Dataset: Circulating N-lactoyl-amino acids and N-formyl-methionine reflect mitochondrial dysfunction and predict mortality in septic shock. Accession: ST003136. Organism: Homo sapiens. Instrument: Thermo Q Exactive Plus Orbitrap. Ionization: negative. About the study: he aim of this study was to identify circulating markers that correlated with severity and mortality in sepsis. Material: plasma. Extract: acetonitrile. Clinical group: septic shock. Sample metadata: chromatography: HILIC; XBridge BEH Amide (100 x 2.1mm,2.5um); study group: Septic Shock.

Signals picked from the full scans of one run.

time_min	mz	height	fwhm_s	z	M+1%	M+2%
3.66	323.668	4.9e4	6	-	-	-
3.68	134.013	7.7e5	11	-	-	-
3.68	288.779	6.3e5	19	-	-	-
3.68	142.973	3.8e5	27	-	-	-
3.68	140.976	3.5e5	26	-	-	-
3.68	136.010	3.3e5	9	-	-	-
3.68	87.973	3.2e5	25	-	-	-
3.68	611.380	3.0e5	7	1	34	-
3.68	225.076	2.8e5	8	-	-	-
3.68	290.776	2.2e5	18	-	-	-
3.68	89.970	2.1e5	26	-	-	-
3.68	195.976	1.9e5	26	-	-	-
3.68	462.177	1.6e5	6	-	-	-
3.68	193.979	1.3e5	25	-	-	-
3.68	125.946	1.3e5	23	-	-	-
3.68	123.949	1.1e5	24	-	-	-
3.68	261.053	1.1e5	7	-	-	-
3.68	99.926	1.1e5	23	-	-	-
3.68	198.072	1.1e5	10	-	-	-
3.68	197.973	9.9e4	24	-	-	-
3.68	304.063	9.0e4	7	-	-	-
3.68	280.236	7.5e4	11	-	-	-
3.68	108.920	5.9e4	20	-	-	-
3.68	291.210	5.4e4	10	-	-	-
3.68	355.088	4.6e4	8	-	-	-
3.70	299.081	9.9e5	5	1	13	27
3.70	128.035	8.3e5	13	1	6	-
3.70	70.946	6.3e5	24	-	-	-
3.70	72.943	6.2e5	24	-	-	-
3.70	337.168	5.5e5	7	2	38	-
3.70	112.986	5.2e5	19	-	-	-
3.70	105.019	4.4e5	13	-	-	-
3.70	264.101	3.8e5	7	-	-	-
3.70	164.072	3.6e5	6	-	-	-
3.70	504.097	3.2e5	5	-	-	-
3.70	159.066	3.1e5	13	-	-	-
3.70	119.045	3.1e5	14	-	-	-
3.70	127.051	3.1e5	6	-	-	-
3.70	130.051	2.4e5	18	-	-	-
3.70	108.030	2.2e5	12	-	-	-
3.70	353.091	2.1e5	7	-	-	-
3.70	123.049	1.6e5	14	-	-	-
3.70	112.015	1.6e5	22	-	-	-
3.70	429.242	1.6e5	6	-	-	-
3.70	207.078	1.6e5	5	-	-	-
3.70	299.046	1.5e5	5	-	-	-
3.70	327.099	1.1e5	5	-	-	-
3.70	335.135	9.1e4	7	-	-	-
3.70	120.049	7.6e4	12	-	-	-
3.70	106.923	7.1e4	19	-	-	-
3.70	157.062	6.2e4	10	-	-	-
3.72	116.035	9.5e5	13	1	10	7
3.72	112.999	6.4e5	13	-	-	-
3.72	145.051	5.3e5	12	-	-	-
3.72	222.077	5.0e5	6	-	-	-
3.72	286.115	4.5e5	7	2	32	-
3.72	361.151	3.6e5	7	-	-	-
3.72	317.114	3.6e5	6	-	-	-
3.72	182.028	2.1e5	7	-	-	-
3.72	517.221	1.9e5	6	-	-	-
3.72	257.176	1.4e5	5	-	-	-
3.72	273.125	1.3e5	5	-	-	-
3.72	615.103	1.1e5	5	-	-	-
3.72	121.045	6.8e4	8	-	-	-
3.74	234.081	9.5e5	6	-	-	-
3.74	142.051	9.2e5	14	1	11	-
3.74	131.035	8.4e5	12	-	-	-
3.74	145.014	8.0e5	6	-	-	-
3.74	260.096	7.3e5	7	-	-	-
3.74	129.036	7.0e5	5	-	-	-
3.74	167.046	6.5e5	7	-	-	-
3.74	188.093	6.5e5	6	-	-	-
3.74	88.004	6.1e5	14	-	-	-
3.74	249.044	6.1e5	4	-	-	-
3.74	105.053	6.1e5	6	-	-	-
3.74	357.083	6.0e5	14	1	20	-
3.74	129.056	5.8e5	31	-	-	-
3.74	240.043	5.8e5	4	-	-	-
3.74	158.082	5.5e5	7	-	-	-
3.74	275.095	5.5e5	6	-	-	-
3.74	275.071	5.5e5	6	-	-	-
3.74	252.063	5.2e5	4	-	-	-
3.74	144.067	4.6e5	8	-	-	-
3.74	173.082	4.4e5	9	-	-	-
3.74	99.046	4.3e5	6	-	-	-
3.74	157.087	4.2e5	8	-	-	-
3.74	143.035	4.2e5	7	-	-	-
3.74	220.115	3.9e5	5	-	-	-
3.74	255.160	3.7e5	7	-	-	-
3.74	187.098	3.6e5	12	-	-	-
3.74	279.233	3.4e5	23	-	-	-
3.74	196.048	3.3e5	6	-	-	-
3.74	144.030	3.0e5	6	-	-	-
3.74	311.071	2.6e5	6	-	-	-
3.74	172.062	2.6e5	6	-	-	-
3.74	152.002	2.6e5	6	-	-	-
3.74	72.993	2.4e5	22	-	-	-
3.74	210.063	2.4e5	5	-	-	-
3.74	127.015	2.3e5	24	-	-	-
3.74	273.008	2.3e5	6	-	-	-
3.74	259.130	2.2e5	7	-	-	-
3.74	224.057	1.8e5	6	-	-	-
3.74	288.019	1.8e5	6	-	-	-
3.74	278.113	1.7e5	5	-	-	-
3.74	445.078	1.6e5	6	-	-	-
3.74	181.018	1.5e5	6	-	-	-
3.74	240.984	1.4e5	4	-	-	-
3.74	201.113	1.3e5	14	-	-	-
3.74	277.096	1.3e5	8	-	-	-
3.74	122.025	1.2e5	89	-	-	-
3.74	208.062	1.2e5	7	-	-	-
3.74	185.082	1.2e5	14	-	-	-
3.74	185.046	1.1e5	5	-	-	-
3.74	124.040	1.1e5	14	-	-	-
3.74	250.025	1.0e5	6	-	-	-
3.74	157.051	9.6e4	13	-	-	-
3.74	171.066	9.4e4	25	-	-	-
3.74	297.244	8.8e4	23	-	-	-
3.74	121.033	8.6e4	8	-	-	-
3.74	92.975	7.4e4	30	-	-	-
3.76	180.034	7.5e5	6	-	-	-
3.76	115.040	6.2e5	18	-	-	-
3.76	584.100	6.0e5	7	1	26	36
3.76	253.083	4.9e5	6	-	-	-
3.76	283.264	4.7e5	24	1	25	-
3.76	111.045	4.4e5	6	-	-	-
3.76	231.992	4.0e5	5	-	-	-
3.76	281.249	3.5e5	26	1	24	-
3.76	204.070	3.2e5	5	-	-	-
3.76	247.100	2.9e5	5	-	-	-
3.76	187.061	2.7e5	10	-	-	-
3.76	158.046	2.7e5	6	-	-	-
3.76	251.021	2.7e5	7	-	-	-
3.76	314.056	2.4e5	6	-	-	-
3.76	290.645	2.0e5	6	-	-	-
3.76	287.123	1.9e5	6	-	-	-
3.76	277.110	1.9e5	7	-	-	-
3.76	321.156	1.9e5	7	-	-	-
3.76	143.071	1.5e5	38	-	-	-
3.76	186.114	1.3e5	5	-	-	-
3.76	269.212	1.2e5	29	-	-	-
3.76	114.056	1.2e5	22	-	-	-
3.76	303.233	1.2e5	23	-	-	-
3.76	254.040	1.2e5	6	-	-	-
3.76	110.025	1.2e5	29	-	-	-
3.76	284.991	1.0e5	6	-	-	-
3.76	140.035	9.1e4	9	-	-	-
3.76	113.061	8.5e4	16	-	-	-
3.76	91.030	8.2e4	13	-	-	-
3.76	229.120	8.0e4	9	-	-	-
3.76	316.660	6.9e4	9	-	-	-
3.76	170.046	5.9e4	12	-	-	-
3.78	232.088	9.8e5	6	-	-	-
3.78	479.229	8.4e5	11	1	29	-
3.78	525.035	7.2e5	7	1	23	-
3.78	349.003	6.6e5	6	-	-	-
3.78	182.950	5.4e5	8	-	-	-
3.78	500.279	4.4e5	6	1	25	27
3.78	137.987	4.2e5	7	-	-	-
3.78	235.106	3.9e5	6	-	-	-
3.78	337.058	3.0e5	6	-	-	-
3.78	228.088	2.4e5	6	-	-	-
3.78	107.050	2.2e5	6	-	-	-
3.78	173.997	1.8e5	5	-	-	-
3.78	137.024	1.7e5	42	-	-	-
3.78	184.947	1.7e5	8	-	-	-
3.78	112.040	1.6e5	21	-	-	-
3.78	391.209	1.6e5	11	-	-	-
3.78	269.078	1.3e5	9	-	-	-
3.78	263.011	1.2e5	5	-	-	-
3.78	91.051	9.0e4	24	-	-	-
3.78	359.135	8.8e4	9	-	-	-
3.78	303.012	8.3e4	17	-	-	-
3.78	141.031	7.5e4	17	-	-	-
3.78	411.055	6.9e4	9	-	-	-
3.80	216.981	8.8e5	6	-	-	-
3.80	253.145	4.9e5	7	-	-	-
3.80	183.052	4.2e5	6	-	-	-
3.80	259.013	3.9e5	7	-	-	-
3.80	164.023	3.8e5	7	-	-	-
3.80	239.040	2.2e5	8	-	-	-
3.80	136.040	1.9e5	7	-	-	-
3.80	390.087	1.7e5	6	-	-	-
3.80	110.036	1.5e5	9	-	-	-
3.80	204.088	1.5e5	7	-	-	-
3.80	328.998	1.5e5	8	-	-	-
3.80	597.365	1.5e5	6	-	-	-
3.80	520.140	1.3e5	7	-	-	-
3.80	243.160	1.2e5	6	-	-	-
3.80	88.041	1.1e5	29	-	-	-
3.80	536.135	1.1e5	6	-	-	-
3.80	266.061	1.1e5	6	-	-	-
3.80	473.157	1.0e5	14	-	-	-
3.80	130.957	8.8e4	13	-	-	-
3.80	93.035	7.6e4	6	-	-	-
3.82	163.007	6.7e5	6	-	-	-
3.82	157.027	6.5e5	8	-	-	-
3.82	217.108	6.0e5	7	-	-	-
3.82	250.098	5.8e5	7	-	-	-
3.82	130.087	5.8e5	8	-	-	-
